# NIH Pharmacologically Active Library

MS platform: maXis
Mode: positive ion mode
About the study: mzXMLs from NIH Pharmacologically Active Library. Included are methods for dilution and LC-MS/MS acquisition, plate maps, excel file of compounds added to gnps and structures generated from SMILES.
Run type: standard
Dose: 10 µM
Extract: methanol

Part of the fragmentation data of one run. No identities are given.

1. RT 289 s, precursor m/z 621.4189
153.085 57
350.888 47
441.856 60
448.748 54
474.555 62
514.958 57
541.159 47
567.541 49
580.997 47
584.365 52
602.977 46
612.723 46
618.322 45
621.417 999

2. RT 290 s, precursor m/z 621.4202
155.059 42
188.108 33
313.214 32
337.851 35
419.813 34
420.865 34
442.530 33
450.001 36
473.731 35
505.597 37
506.336 33
546.637 32
565.353 34
621.419 999

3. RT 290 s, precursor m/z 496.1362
123.117 166
139.038 140
153.077 175
197.048 148
212.126 166
238.111 153
257.116 205
285.871 183
317.230 135
386.685 196
394.790 196
409.260 183
444.219 244
496.129 999

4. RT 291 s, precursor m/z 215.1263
48.915 311
103.036 269
119.968 365
141.057 408
144.081 258
166.066 193
169.081 999
182.079 473
185.101 398
196.103 258

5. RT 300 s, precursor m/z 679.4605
186.039 690
275.051 817
317.897 617
350.985 781
362.897 744
368.240 781
422.946 999
436.765 690
464.741 817
521.800 690
565.944 672
592.010 635
645.954 690
677.460 799

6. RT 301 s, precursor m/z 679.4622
158.020 134
219.993 134
256.880 122
288.913 131
321.046 164
360.884 158
408.226 166
425.004 149
437.182 128
463.434 164
600.575 125
640.991 134
660.232 128
679.458 999

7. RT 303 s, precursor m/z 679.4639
98.061 533
123.119 511
155.064 500
158.967 600
226.991 555
271.125 511
277.948 589
292.816 622
306.692 589
333.861 589
437.186 999
489.337 500
542.277 600
676.385 566

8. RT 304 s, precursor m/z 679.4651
111.037 27
117.090 26
261.028 22
289.138 22
298.940 29
314.856 31
406.467 27
437.199 29
447.303 31
521.819 26
522.966 31
605.458 29
674.517 25
679.459 999

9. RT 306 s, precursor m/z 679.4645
130.024 51
314.874 46
346.922 47
373.681 46
417.162 42
452.077 41
476.656 45
491.316 45
512.770 49
582.106 41
622.403 45
659.890 52
676.840 50
679.460 999

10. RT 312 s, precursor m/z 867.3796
174.791 41
264.066 35
288.121 32
342.676 38
375.025 33
404.940 31
437.228 67
453.167 999
453.238 34
454.168 333
455.175 113
456.172 45
463.962 31
651.659 33

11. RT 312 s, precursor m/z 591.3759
139.074 310
161.095 278
197.211 272
256.833 278
414.893 341
435.096 266
454.548 297
468.194 360
487.310 322
488.303 563
516.157 266
521.311 348
546.363 373
591.372 999

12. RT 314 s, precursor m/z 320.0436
139.003 95
139.056 434
148.061 101
159.027 127
171.033 156
183.026 184
184.033 219
209.820 101
211.020 999
212.024 302
213.033 196
227.014 120
229.034 106
244.020 121

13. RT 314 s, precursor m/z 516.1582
119.083 306
196.932 293
201.050 312
247.998 325
274.129 281
290.993 381
297.257 287
307.062 300
432.121 350
437.100 269
437.190 999
437.241 281
438.191 556
459.288 325

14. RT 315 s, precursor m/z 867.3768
107.959 128
210.056 135
234.999 178
240.968 135
363.844 138
391.165 161
437.208 151
453.167 999
454.172 188
455.150 138
456.175 131
500.830 121
507.054 118
507.180 141

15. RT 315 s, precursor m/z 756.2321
205.771 86
209.071 92
273.105 98
315.896 96
351.098 88
352.117 94
399.149 88
411.471 103
420.936 80
436.909 82
437.191 999
438.197 467
439.197 82
537.888 84

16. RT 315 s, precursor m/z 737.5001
107.973 140
109.099 129
305.000 109
325.154 109
337.925 120
371.227 106
412.190 118
420.965 115
438.197 123
466.925 131
526.971 148
542.894 131
548.930 148
737.503 999

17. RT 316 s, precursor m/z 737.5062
172.975 119
177.043 99
223.979 143
269.803 109
272.881 104
366.144 102
410.103 116
437.200 102
525.154 102
547.206 102
565.122 106
620.578 102
672.436 131
737.500 999

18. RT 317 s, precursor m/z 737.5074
222.141 63
230.124 63
295.885 64
352.819 57
365.089 59
391.846 76
470.816 56
650.887 67
682.220 55
689.116 53
695.069 57
702.356 65
733.014 53
737.501 999

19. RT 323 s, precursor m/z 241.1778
101.950 236
116.968 325
118.906 278
131.084 254
131.967 284
146.067 266
155.982 230
156.075 266
157.090 242
171.101 999
176.891 248
185.112 319
188.969 349
193.079 272

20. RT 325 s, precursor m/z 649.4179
157.860 602
285.165 750
356.820 676
379.832 647
388.893 632
403.995 676
417.370 632
419.919 602
440.222 984
463.015 720
545.365 617
566.154 617
604.416 999
618.220 676

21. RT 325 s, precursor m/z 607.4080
61.025 981
119.085 788
160.098 964
277.126 788
333.130 754
334.024 964
337.390 701
358.909 788
363.877 684
389.874 876
445.382 999
525.409 736
565.856 841
605.405 719

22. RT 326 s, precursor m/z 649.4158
96.039 192
321.935 201
337.109 269
370.870 192
390.807 242
391.460 251
433.752 196
496.802 237
507.399 187
551.839 214
554.564 187
603.406 424
603.447 187
649.406 999

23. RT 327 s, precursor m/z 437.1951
134.075 417
140.061 356
151.040 363
195.952 342
198.013 349
247.130 390
270.974 356
305.079 349
309.175 383
343.840 363
373.134 349
402.260 383
402.855 363
437.200 999

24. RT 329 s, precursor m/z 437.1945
105.070 208
107.084 185
133.062 613
151.077 212
160.991 178
167.065 261
175.022 257
224.014 208
241.839 197
278.257 182
289.863 193
303.113 216
377.856 197
437.193 999

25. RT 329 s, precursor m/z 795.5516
424.163 165
437.173 154
438.215 180
440.819 136
455.180 217
538.524 169
558.314 151
634.738 176
635.721 173
681.051 147
708.054 140
736.575 187
791.428 140
795.542 999

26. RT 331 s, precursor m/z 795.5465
57.913 129
106.007 129
191.071 150
263.236 178
289.057 153
291.006 111
323.149 129
489.742 115
541.517 181
546.093 118
621.053 136
686.449 143
739.758 181
795.549 999

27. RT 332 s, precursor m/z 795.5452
180.101 110
352.965 105
363.179 127
474.872 115
478.931 105
499.138 100
519.122 100
532.017 122
537.398 105
601.063 117
666.734 105
687.977 100
775.212 100
795.541 999

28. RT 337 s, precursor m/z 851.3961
89.897 187
162.964 113
326.896 127
334.086 121
357.049 124
361.996 113
378.266 124
392.299 118
436.167 116
437.192 999
438.192 468
438.312 140
591.948 135
807.978 149

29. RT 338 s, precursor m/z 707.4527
70.912 163
129.068 170
228.957 155
326.950 221
381.198 166
401.059 159
414.852 159
418.509 228
448.782 217
451.831 155
544.805 151
688.306 166
705.049 244
707.456 999

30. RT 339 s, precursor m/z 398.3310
91.050 439
95.088 417
132.978 428
140.910 538
160.000 615
162.091 604
182.989 461
205.919 549
243.125 505
276.923 417
296.294 999
327.227 417
343.921 494
386.666 593

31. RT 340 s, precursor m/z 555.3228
189.243 269
198.061 242
199.054 333
220.927 236
233.084 220
235.093 220
269.884 215
285.078 215
289.151 999
290.149 505
417.244 231
434.245 263
495.157 220
511.248 365

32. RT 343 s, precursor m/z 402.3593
76.957 146
107.085 158
122.154 142
146.881 162
157.050 211
175.209 191
183.895 166
283.260 999
284.255 158
284.266 171
323.139 195
323.218 175
334.370 191
355.178 162

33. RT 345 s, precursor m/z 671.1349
153.100 999
193.787 128
233.033 558
234.039 120
235.029 288
243.026 254
245.027 210
310.964 500
322.960 160
338.998 659
342.012 137
367.027 880
369.028 456
370.031 139

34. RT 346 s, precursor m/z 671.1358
153.100 999
154.099 268
233.034 416
234.040 268
235.031 166
243.031 330
310.966 650
312.961 471
338.997 393
339.984 182
340.994 312
367.027 752
368.030 401
369.026 500

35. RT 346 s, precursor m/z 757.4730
107.969 141
230.105 152
296.193 163
316.175 163
366.261 138
390.971 138
412.827 152
414.900 170
461.144 141
489.019 141
511.053 145
611.078 138
694.417 221
757.465 999

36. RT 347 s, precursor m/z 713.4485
127.036 62
145.156 67
155.071 65
274.121 67
351.164 63
415.021 79
416.840 76
467.452 74
470.288 72
491.072 63
555.021 76
635.991 69
711.286 63
713.444 999

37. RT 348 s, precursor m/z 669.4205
98.065 86
111.043 124
153.101 98
229.104 96
245.022 88
245.094 90
301.167 126
310.961 92
367.011 90
368.055 90
407.184 218
408.188 147
488.191 92
669.416 999

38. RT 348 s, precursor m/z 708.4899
217.170 597
261.098 506
277.224 999
282.894 558
321.259 519
372.200 661
407.200 558
408.181 623
409.175 610
424.982 597
450.342 726
450.452 571
490.931 519
555.237 519

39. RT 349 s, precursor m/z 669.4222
127.046 112
171.058 119
214.122 100
246.998 105
289.067 102
316.724 134
328.734 107
391.195 112
393.905 117
407.182 288
592.016 107
595.070 107
667.761 100
669.415 999

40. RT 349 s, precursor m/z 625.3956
142.068 42
156.073 55
188.064 49
199.092 79
232.084 49
287.151 82
335.152 42
387.245 50
391.189 63
472.519 40
509.247 41
513.184 40
615.287 42
625.390 999

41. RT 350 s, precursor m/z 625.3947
127.034 118
133.058 127
215.090 138
233.126 167
271.150 141
294.094 130
369.346 144
376.225 118
414.176 150
425.723 130
450.758 132
454.870 150
568.942 118
625.389 999

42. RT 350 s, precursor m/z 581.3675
111.043 61
127.158 80
170.097 59
171.060 69
186.094 71
190.881 57
200.100 64
226.964 64
243.123 109
340.409 71
446.710 57
461.252 73
522.934 63
581.362 999

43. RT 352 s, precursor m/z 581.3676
128.033 194
270.015 171
287.138 194
297.823 198
356.932 211
361.221 203
367.051 234
397.699 220
400.813 185
432.832 234
467.975 225
495.423 234
579.401 203
581.365 999

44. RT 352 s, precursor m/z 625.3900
145.976 317
251.129 325
279.151 357
323.143 309
324.246 309
337.113 309
350.904 325
386.831 349
464.073 317
494.958 398
528.415 325
553.289 366
623.476 374
625.398 999

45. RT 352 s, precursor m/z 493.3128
111.041 89
199.895 97
211.029 95
231.900 95
274.066 124
315.079 105
324.199 85
327.184 101
359.947 114
370.242 87
382.198 107
425.891 91
491.223 130
493.310 999

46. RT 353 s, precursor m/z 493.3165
111.041 198
127.037 110
142.056 179
166.932 97
262.094 105
268.957 101
325.358 103
344.823 93
354.238 93
357.166 103
383.164 181
398.974 97
453.162 107
493.314 999

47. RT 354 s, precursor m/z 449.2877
128.078 240
199.089 370
204.890 245
207.049 245
234.023 245
236.980 250
249.184 245
307.857 310
315.882 255
337.653 245
351.116 260
361.750 245
388.233 245
449.286 999

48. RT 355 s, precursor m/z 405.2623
133.065 427
171.051 258
173.087 303
187.070 292
213.043 270
214.921 236
230.121 264
237.869 241
259.147 275
262.168 264
271.092 286
312.833 281
365.139 264
405.259 999

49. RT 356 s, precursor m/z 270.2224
112.080 444
131.867 333
138.963 365
145.100 389
155.089 389
156.079 365
166.069 404
167.890 396
168.982 563
171.100 690
173.113 349
184.106 349
184.122 365
270.220 999

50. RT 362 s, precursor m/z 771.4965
155.065 544
174.046 396
183.057 485
243.119 485
255.049 435
349.916 396
371.149 999
426.141 416
473.116 406
480.304 534
499.070 406
574.013 435
585.539 435
619.020 416

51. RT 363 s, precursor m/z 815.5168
111.037 241
200.106 201
245.125 226
299.123 191
357.141 206
358.913 191
425.082 216
464.249 206
501.088 226
521.165 201
601.210 266
616.251 201
664.649 231
815.512 999

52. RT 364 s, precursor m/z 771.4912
199.105 114
216.096 132
233.077 137
303.129 127
346.748 102
359.203 117
441.952 107
455.061 122
498.867 132
516.604 125
560.895 104
622.532 107
682.262 112
771.490 999

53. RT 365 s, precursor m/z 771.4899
91.046 65
107.963 70
214.152 59
232.091 61
243.124 67
299.964 63
301.178 85
552.335 58
585.068 61
627.703 55
685.374 81
686.373 61
712.734 55
771.481 999

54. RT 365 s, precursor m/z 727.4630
120.986 69
127.028 75
147.053 69
184.033 86
217.104 68
243.109 71
257.126 80
384.747 69
482.082 88
541.999 82
641.372 129
715.180 69
722.438 77
727.458 999

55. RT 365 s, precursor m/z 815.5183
206.929 159
227.877 163
331.182 163
389.792 159
448.740 171
480.676 179
496.789 159
533.759 163
535.803 175
593.829 167
687.988 152
708.229 171
734.298 163
815.513 999

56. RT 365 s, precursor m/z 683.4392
110.139 130
154.997 139
196.106 148
200.102 133
210.183 130
215.088 122
227.126 145
229.096 122
233.108 199
271.148 151
373.139 145
671.203 133
680.452 178
683.430 999

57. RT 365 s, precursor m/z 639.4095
88.117 293
199.094 195
220.927 200
229.873 214
243.126 190
280.923 237
336.214 195
370.874 228
445.882 205
462.694 214
475.297 195
568.377 209
577.582 265
639.412 999

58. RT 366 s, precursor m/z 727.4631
127.032 64
127.071 35
141.054 37
214.119 55
259.115 33
301.157 46
347.152 40
392.346 31
419.177 31
420.192 33
466.705 33
479.241 85
641.352 91
727.460 999

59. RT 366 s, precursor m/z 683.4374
63.979 54
155.066 144
171.053 52
189.073 50
233.092 54
361.179 49
408.890 53
436.226 50
539.347 50
587.039 51
597.323 54
647.788 61
681.457 68
683.433 999

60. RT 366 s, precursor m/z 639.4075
162.018 101
171.062 114
183.097 98
215.088 105
232.082 111
243.126 107
301.138 221
391.196 131
422.272 114
553.296 155
590.802 111
636.872 116
637.415 105
639.403 999
